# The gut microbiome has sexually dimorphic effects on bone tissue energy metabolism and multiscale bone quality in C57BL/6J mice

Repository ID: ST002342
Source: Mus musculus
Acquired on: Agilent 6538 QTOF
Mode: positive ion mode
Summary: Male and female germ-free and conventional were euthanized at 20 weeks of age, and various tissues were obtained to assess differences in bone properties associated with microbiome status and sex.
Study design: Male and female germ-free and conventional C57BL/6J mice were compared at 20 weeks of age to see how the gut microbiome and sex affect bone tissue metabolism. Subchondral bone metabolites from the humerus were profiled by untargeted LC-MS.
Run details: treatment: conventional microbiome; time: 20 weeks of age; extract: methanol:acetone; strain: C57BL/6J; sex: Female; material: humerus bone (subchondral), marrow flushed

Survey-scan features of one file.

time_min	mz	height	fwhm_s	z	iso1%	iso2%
5.23	838.552	3.4e3	11	-	-	-
5.23	305.154	2.6e3	44	-	-	-
5.23	283.833	2.0e3	18	-	-	-
5.25	124.303	4.2e3	10	-	-	-
5.25	530.279	3.8e3	10	-	-	-
5.25	554.282	2.6e3	5	-	-	-
5.25	198.860	1.9e3	12	-	-	-
5.27	365.273	4.6e3	11	-	-	-
5.27	124.458	2.1e3	15	-	-	-
5.27	124.540	2.0e3	14	-	-	-
5.27	214.136	1.8e3	12	-	-	-
5.30	808.503	2.1e3	8	-	-	-
5.32	254.821	4.6e3	57	-	-	-
5.32	788.534	4.2e3	25	-	-	-
5.32	196.860	3.3e3	49	-	-	-
5.32	107.070	2.2e3	19	-	-	-
5.32	430.692	1.8e3	8	-	-	-
5.34	256.818	5.6e3	64	-	-	-
5.34	180.899	5.2e3	72	-	-	-
5.34	296.044	3.9e3	16	-	-	-
5.34	900.564	3.3e3	7	1	66	-
5.34	281.839	1.8e3	18	-	-	-
5.37	893.463	5.4e3	8	1	59	-
5.37	872.530	3.9e3	8	-	-	-
5.37	124.349	3.0e3	14	-	-	-
5.37	199.985	2.4e3	25	-	-	-
5.37	124.493	1.9e3	15	-	-	-
5.39	124.237	4.0e3	7	3	40	-
5.39	100.953	3.1e3	22	-	-	-
5.39	810.512	2.4e3	19	-	-	-
5.39	245.133	2.1e3	26	-	-	-
5.41	124.412	2.7e3	12	-	-	-
5.41	840.560	1.8e3	16	-	-	-
5.43	258.812	3.1e3	53	-	-	-
5.43	124.474	2.1e3	11	-	-	-
5.46	790.547	3.1e3	27	-	-	-
5.46	226.173	2.1e3	8	-	-	-
5.46	151.126	2.0e3	26	-	-	-
5.50	124.245	4.2e3	11	-	-	-
5.50	158.035	2.8e3	14	-	-	-
5.55	177.019	5.0e3	30	-	-	-
5.55	102.053	2.9e3	14	-	-	-
5.57	112.050	3.3e3	23	-	-	-
5.59	483.790	4.8e3	5	2	34	-
5.59	361.269	4.0e3	7	-	-	-
5.59	385.267	3.9e3	11	-	-	-
5.59	916.555	2.8e3	5	-	-	-
5.59	937.485	2.8e3	7	-	-	-
5.61	469.772	5.8e3	7	-	-	-
5.61	106.062	2.7e3	38	-	-	-
5.61	198.125	2.4e3	30	-	-	-
5.61	116.102	2.1e3	18	-	-	-
5.64	528.302	5.5e3	12	-	-	-
5.64	460.270	4.4e3	12	-	-	-
5.64	570.247	4.3e3	12	-	-	-
5.64	139.117	4.3e3	11	-	-	-
5.64	530.319	3.0e3	8	-	-	-
5.66	524.265	6.2e3	14	1	37	-
5.66	214.003	2.1e3	11	-	-	-
5.71	100.074	2.1e3	23	-	-	-
5.73	500.267	2.8e3	11	-	-	-
5.75	116.106	2.2e3	11	-	-	-
5.77	476.269	4.8e3	8	-	-	-
5.80	887.552	4.2e3	16	1	51	-
5.80	931.519	3.6e3	14	1	66	-
5.82	124.322	3.5e3	22	-	-	-
5.82	142.945	3.3e3	57	-	-	-
5.84	491.786	5.9e3	7	-	-	-
5.84	965.536	5.6e3	5	-	-	-
5.84	124.431	2.2e3	8	-	-	-
5.86	124.229	5.1e3	48	-	-	-
5.86	493.105	4.5e3	12	-	-	-
5.86	266.051	2.1e3	15	-	-	-
5.89	124.287	4.4e3	10	-	-	-
5.89	288.032	3.6e3	33	-	-	-
5.91	124.260	4.6e3	25	-	-	-
5.91	569.052	4.3e3	16	-	-	-
5.91	507.073	4.3e3	8	-	-	-
5.91	668.997	4.0e3	16	-	-	-
5.91	670.995	3.6e3	12	-	-	-
5.93	613.035	5.4e3	15	-	-	-
5.93	593.094	4.7e3	18	-	-	-
5.93	574.240	4.5e3	16	-	-	-
5.93	565.035	4.2e3	11	-	-	-
5.93	592.086	2.3e3	8	-	-	-
5.96	615.078	4.8e3	16	-	-	-
5.96	638.059	4.7e3	18	-	-	-
5.96	246.529	4.4e3	14	-	-	-
5.96	627.012	2.8e3	12	-	-	-
5.96	124.423	2.4e3	11	-	-	-
5.98	854.557	4.4e3	8	1	61	-
5.98	217.097	2.7e3	16	-	-	-
6.00	124.241	4.8e3	12	-	-	-
6.00	387.188	3.1e3	12	-	-	-
6.02	550.098	3.2e3	10	-	-	-
6.05	796.611	6.1e3	8	-	-	-
6.05	124.307	3.8e3	12	-	-	-
6.07	513.799	6.1e3	5	-	-	-
6.07	790.557	4.3e3	11	-	-	-
6.09	124.210	5.2e3	11	-	-	-
6.14	124.384	3.0e3	7	-	-	-
6.16	766.560	5.5e3	5	-	-	-
6.16	841.518	4.8e3	5	1	81	-
6.16	226.152	3.4e3	95	-	-	-
6.16	816.563	2.8e3	5	-	-	-
6.18	124.318	3.9e3	12	-	-	-
6.18	730.529	3.6e3	5	-	-	-
6.18	124.423	2.8e3	18	-	-	-
6.21	124.454	2.6e3	8	-	-	-
6.21	836.529	2.6e3	10	-	-	-
6.23	788.534	5.3e3	7	-	-	-
6.23	774.553	3.8e3	5	-	-	-
6.25	124.253	4.6e3	8	-	-	-
6.25	124.287	4.1e3	15	-	-	-
6.25	124.380	3.1e3	19	-	-	-
6.25	254.821	2.3e3	22	-	-	-
6.27	546.279	5.8e3	5	-	-	-
6.27	220.059	4.9e3	20	-	-	-
6.27	535.811	4.6e3	7	-	-	-
6.27	124.415	2.3e3	12	-	-	-
6.27	812.533	1.9e3	11	-	-	-
6.30	790.547	2.7e3	10	-	-	-
6.30	305.148	2.2e3	11	-	-	-
6.30	395.097	1.6e3	7	-	-	-
6.32	220.064	4.4e3	15	-	-	-
6.32	256.818	4.2e3	27	-	-	-
6.32	226.173	1.6e3	10	-	-	-
6.34	526.306	5.3e3	19	-	-	-
6.36	180.899	3.5e3	26	-	-	-
6.36	258.817	2.5e3	15	-	-	-
6.36	191.038	2.4e3	12	-	-	-
6.36	122.141	2.3e3	45	-	-	-
6.39	124.260	3.1e3	15	-	-	-
6.39	159.073	2.8e3	20	-	-	-
6.39	137.922	2.8e3	12	-	-	-
6.39	314.779	2.0e3	16	-	-	-
6.39	139.984	1.8e3	15	-	-	-
6.41	205.063	2.4e3	15	-	-	-
6.41	1221.976	1.5e3	15	-	-	-
6.48	125.964	2.4e3	8	-	-	-
6.48	289.155	2.0e3	10	-	-	-
6.48	124.901	1.7e3	15	-	-	-
6.48	124.547	1.5e3	8	-	-	-
6.50	568.289	5.2e3	5	-	-	-
6.50	116.970	2.0e3	8	-	-	-
6.52	557.825	5.9e3	7	2	52	-
6.52	142.945	5.6e3	65	-	-	-
6.52	230.092	5.0e3	12	-	-	-
6.52	127.028	3.5e3	12	-	-	-
6.55	124.280	3.0e3	10	-	-	-
6.55	198.125	2.3e3	52	-	-	-
6.57	102.088	2.3e3	18	-	-	-
6.59	385.328	6.2e3	5	-	-	-
6.59	139.100	6.0e3	10	-	-	-
6.59	801.674	5.7e3	7	-	-	-
6.59	436.304	5.6e3	8	-	-	-
6.59	399.339	4.3e3	10	-	-	-
6.61	120.907	6.1e3	99	-	-	-
6.61	210.013	5.0e3	26	-	-	-
6.61	434.294	4.2e3	7	-	-	-
6.64	760.630	5.5e3	5	-	-	-
6.64	727.561	4.1e3	5	-	-	-
6.64	117.957	2.6e3	19	-	-	-
6.68	357.294	3.9e3	5	-	-	-
6.68	124.191	3.3e3	56	-	-	-
6.70	370.241	4.7e3	7	-	-	-
6.70	358.136	4.5e3	10	-	-	-
6.70	810.522	2.9e3	7	-	-	-
6.70	382.113	2.9e3	5	-	-	-
6.73	166.133	5.2e3	11	-	-	-
6.73	379.243	4.3e3	7	-	-	-
6.73	113.935	4.2e3	33	-	-	-
6.73	590.302	4.1e3	5	-	-	-
6.73	579.838	4.1e3	7	-	-	-
6.73	124.245	2.7e3	14	-	-	-
6.73	124.256	2.6e3	11	-	-	-
6.73	279.072	2.6e3	8	-	-	-
6.73	293.053	2.4e3	7	-	-	-
6.73	124.388	2.0e3	22	-	-	-
6.75	217.097	5.0e3	7	-	-	-
6.75	104.954	3.2e3	113	-	-	-
6.75	221.030	2.7e3	10	-	-	-
6.75	198.121	2.7e3	18	-	-	-
6.75	124.229	2.7e3	23	-	-	-
6.77	278.074	6.2e3	16	-	-	-
6.77	131.959	2.9e3	113	-	-	-
6.77	102.053	2.5e3	22	-	-	-
6.80	276.094	5.7e3	8	-	-	-
6.80	122.903	3.9e3	44	-	-	-
6.80	121.086	2.8e3	72	-	-	-
6.80	160.947	1.9e3	8	-	-	-
6.82	195.929	4.7e3	31	-	-	-
6.82	580.348	3.9e3	7	-	-	-
6.86	203.145	2.4e3	7	-	-	-
6.86	182.958	2.4e3	10	-	-	-
6.89	141.933	3.2e3	67	-	-	-
6.91	124.260	2.4e3	10	-	-	-
6.91	124.272	2.3e3	12	-	-	-
6.93	240.095	4.1e3	11	-	-	-
6.93	601.850	4.0e3	5	-	-	-
6.95	362.109	4.2e3	12	-	-	-
6.95	117.957	2.6e3	14	-	-	-
6.98	562.318	5.5e3	5	-	-	-
6.98	305.154	2.3e3	46	-	-	-
6.98	124.249	2.2e3	8	-	-	-
6.98	245.133	1.8e3	18	-	-	-
7.02	113.935	4.8e3	41	-	-	-
7.02	316.021	3.8e3	5	-	-	-
7.02	239.234	3.3e3	5	-	-	-
7.05	459.241	3.3e3	5	-	-	-
7.05	154.899	2.5e3	82	-	-	-
7.07	494.319	5.5e3	8	-	-	-
7.09	120.078	2.6e3	52	-	-	-
7.09	139.117	2.6e3	23	-	-	-
7.09	177.918	2.2e3	22	-	-	-
7.09	122.141	1.6e3	60	-	-	-
7.11	128.960	5.2e3	101	-	-	-
7.11	188.876	2.3e3	14	-	-	-
7.14	425.224	4.5e3	7	-	-	-
7.14	623.864	3.5e3	7	-	-	-
7.14	102.088	2.9e3	23	-	-	-
7.14	203.145	2.2e3	14	-	-	-
7.16	141.953	4.1e3	19	-	-	-
7.16	182.958	2.1e3	11	-	-	-
7.18	236.076	4.6e3	20	-	-	-
7.18	116.970	2.3e3	123	-	-	-
7.18	126.089	2.3e3	46	-	-	-
7.18	139.984	2.1e3	41	-	-	-
7.18	245.133	1.9e3	25	-	-	-
7.18	111.965	1.8e3	10	-	-	-
7.18	136.057	1.7e3	7	-	-	-
7.18	100.998	1.4e3	19	-	-	-
7.20	195.924	4.8e3	23	-	-	-
7.20	124.214	2.3e3	10	-	-	-
7.20	250.873	1.9e3	19	-	-	-
7.23	198.121	3.3e3	33	-	-	-
7.23	197.920	2.1e3	42	-	-	-
7.23	124.272	2.0e3	12	-	-	-
7.25	110.005	4.9e3	64	-	-	-
7.25	146.064	3.1e3	23	-	-	-
7.25	154.129	2.5e3	29	-	-	-
7.25	289.155	1.8e3	12	-	-	-
7.27	117.957	3.2e3	76	-	-	-
7.27	126.997	3.0e3	35	-	-	-
7.27	124.287	2.0e3	11	-	-	-
7.27	124.349	1.6e3	12	-	-	-
7.27	1259.932	1.5e3	33	-	-	-
7.27	121.964	1.4e3	11	-	-	-
7.29	116.947	3.3e3	67	-	-	-
7.29	116.102	1.8e3	12	-	-	-
7.32	193.923	5.8e3	34	-	-	-
7.32	214.136	4.2e3	170	-	-	-
7.32	1559.914	1.3e3	14	-	-	-
7.32	138.150	1.3e3	14	-	-	-
7.34	439.900	4.7e3	8	-	-	-
7.34	124.318	1.4e3	8	-	-	-
7.34	124.388	1.3e3	11	-	-	-
7.36	116.069	2.3e3	19	-	-	-
7.36	127.971	1.4e3	11	-	-	-
7.39	118.907	6.2e3	52	-	-	-
7.39	146.077	1.8e3	14	-	-	-
7.39	124.408	1.1e3	19	-	-	-
7.41	166.128	4.5e3	46	-	-	-
7.41	177.918	2.1e3	27	-	-	-
7.41	124.218	1.7e3	15	-	-	-
7.45	120.964	5.5e3	35	-	-	-
7.45	141.957	4.8e3	19	-	-	-
7.45	102.940	2.9e3	49	-	-	-
7.45	125.964	2.6e3	29	-	-	-
7.45	139.117	2.3e3	30	-	-	-
7.45	124.229	2.0e3	19	-	-	-
7.45	124.260	2.0e3	8	-	-	-
7.48	133.964	2.2e3	37	-	-	-
7.50	139.104	4.4e3	49	-	-	-
7.50	217.097	4.2e3	11	-	-	-
7.50	166.133	4.1e3	11	-	-	-
7.52	670.365	5.3e3	5	2	57	-
7.52	454.572	4.6e3	7	3	58	-
7.52	124.256	1.8e3	12	-	-	-
7.52	161.977	1.6e3	18	-	-	-
7.57	175.118	5.0e3	49	-	-	-
7.57	160.947	2.8e3	52	-	-	-
7.57	295.147	2.3e3	68	-	-	-
7.57	221.874	1.6e3	10	-	-	-
7.57	124.318	1.5e3	18	-	-	-
7.59	220.880	3.2e3	14	-	-	-
7.59	232.886	1.9e3	22	-	-	-
7.61	142.974	5.3e3	99	-	-	-
7.61	217.103	4.6e3	14	-	-	-
7.61	136.057	1.7e3	11	-	-	-
7.64	413.261	2.0e3	14	-	-	-
7.64	109.073	1.9e3	16	-	-	-
7.64	140.915	1.9e3	10	-	-	-
7.64	1559.911	1.2e3	7	-	-	-
7.66	220.860	3.2e3	29	-	-	-
7.68	124.202	1.9e3	18	-	-	-
7.68	288.918	1.9e3	19	-	-	-
7.68	272.873	1.6e3	11	-	-	-
7.70	115.975	5.6e3	159	-	-	-
7.70	234.902	2.0e3	42	-	-	-
7.70	334.841	1.3e3	15	-	-	-
7.73	469.252	4.3e3	7	-	-	-
7.73	124.183	2.0e3	30	-	-	-
7.73	118.964	1.9e3	20	-	-	-
7.73	130.092	1.4e3	12	-	-	-
7.75	134.924	1.4e3	19	-	-	-
7.77	102.088	1.8e3	14	-	-	-
7.77	124.334	1.4e3	20	-	-	-
7.79	193.923	3.9e3	7	-	-	-
7.79	177.955	2.3e3	27	-	-	-
7.79	140.919	1.8e3	15	-	-	-
7.82	124.280	1.4e3	15	-	-	-
7.82	124.322	1.4e3	10	-	-	-
7.84	120.964	5.6e3	18	-	-	-
7.86	221.874	1.8e3	44	-	-	-
7.89	223.030	5.8e3	29	-	-	-
7.89	322.946	2.8e3	26	-	-	-
7.89	323.971	1.8e3	8	-	-	-
7.93	204.884	5.0e3	98	-	-	-
7.93	113.935	4.6e3	18	-	-	-
7.93	192.864	2.2e3	16	-	-	-
7.93	111.965	2.0e3	11	-	-	-
7.93	484.256	1.5e3	8	-	-	-
7.93	124.268	1.4e3	16	-	-	-
7.95	102.923	5.6e3	25	-	-	-
7.95	254.965	4.0e3	23	-	-	-
7.95	130.084	3.8e3	48	-	-	-
7.95	136.906	2.8e3	33	-	-	-
7.95	336.969	2.4e3	20	-	-	-
7.95	149.935	2.2e3	69	-	-	-
7.95	208.986	2.1e3	15	-	-	-
7.95	280.020	1.9e3	19	-	-	-
7.95	260.981	1.5e3	10	-	-	-
7.95	339.938	1.4e3	11	-	-	-
7.98	178.884	3.3e3	40	-	-	-
7.98	245.095	1.9e3	50	-	-	-
7.98	195.924	1.6e3	12	-	-	-
8.00	141.953	5.9e3	114	-	-	-
8.00	147.108	2.6e3	12	-	-	-
8.00	338.919	2.3e3	22	-	-	-
8.02	125.984	3.6e3	102	-	-	-
8.02	232.886	1.9e3	33	-	-	-
8.04	120.968	6.0e3	11	-	-	-
8.04	156.074	3.5e3	60	-	-	-
8.04	160.947	2.2e3	8	-	-	-
8.04	126.089	1.8e3	19	-	-	-
8.04	102.088	1.8e3	14	-	-	-
8.07	159.965	1.6e3	18	-	-	-
8.09	111.073	1.7e3	20	-	-	-
8.09	139.117	1.7e3	11	-	-	-
8.09	154.899	1.5e3	31	-	-	-
8.11	111.943	5.7e3	11	-	-	-
8.11	139.100	2.8e3	15	-	-	-
8.18	140.915	2.7e3	34	-	-	-
8.18	116.951	2.5e3	14	-	-	-
8.18	136.976	1.3e3	16	-	-	-
8.20	109.073	2.5e3	30	-	-	-
8.20	124.256	1.6e3	14	-	-	-
8.20	272.873	1.5e3	14	-	-	-
8.23	143.995	5.3e3	135	-	-	-
8.25	161.977	2.3e3	11	-	-	-
8.25	256.902	2.3e3	108	-	-	-
8.25	197.891	2.1e3	38	-	-	-
8.25	118.964	2.0e3	99	-	-	-
8.27	513.271	2.5e3	7	3	114	-
8.27	140.919	2.3e3	22	-	-	-
8.27	124.334	1.3e3	15	-	-	-
8.29	166.133	2.7e3	20	-	-	-
8.29	136.057	2.6e3	35	-	-	-
8.29	318.871	2.0e3	54	-	-	-
8.29	177.955	1.8e3	34	-	-	-
8.29	102.053	1.8e3	19	-	-	-
8.29	133.964	1.8e3	48	-	-	-
8.29	282.856	1.6e3	44	-	-	-
8.32	123.007	2.3e3	225	-	-	-
8.32	130.998	1.6e3	8	-	-	-
8.32	124.353	1.1e3	10	-	-	-
8.34	305.154	1.6e3	11	-	-	-
8.36	220.880	4.1e3	89	-	-	-
8.36	113.939	3.8e3	27	-	-	-
8.36	116.947	3.1e3	29	-	-	-
8.36	102.937	2.3e3	14	-	-	-
8.38	124.160	2.5e3	16	-	-	-
8.38	1559.914	1.1e3	8	-	-	-
8.41	205.905	3.2e3	68	-	-	-
8.41	220.860	2.5e3	33	-	-	-
8.41	220.932	1.9e3	20	-	-	-
8.41	195.924	1.9e3	37	-	-	-
8.41	162.939	1.6e3	45	-	-	-
8.41	194.879	1.5e3	19	-	-	-
8.41	122.141	1.3e3	30	-	-	-
8.43	162.916	4.4e3	78	-	-	-
8.43	288.918	2.0e3	116	-	-	-
8.45	111.940	6.0e3	48	-	-	-
8.45	120.968	5.4e3	16	-	-	-
8.45	527.951	3.2e3	5	-	-	-
8.45	128.948	2.1e3	12	-	-	-
8.45	248.893	2.0e3	125	-	-	-
8.45	246.857	1.9e3	99	-	-	-
8.45	124.183	1.7e3	14	-	-	-
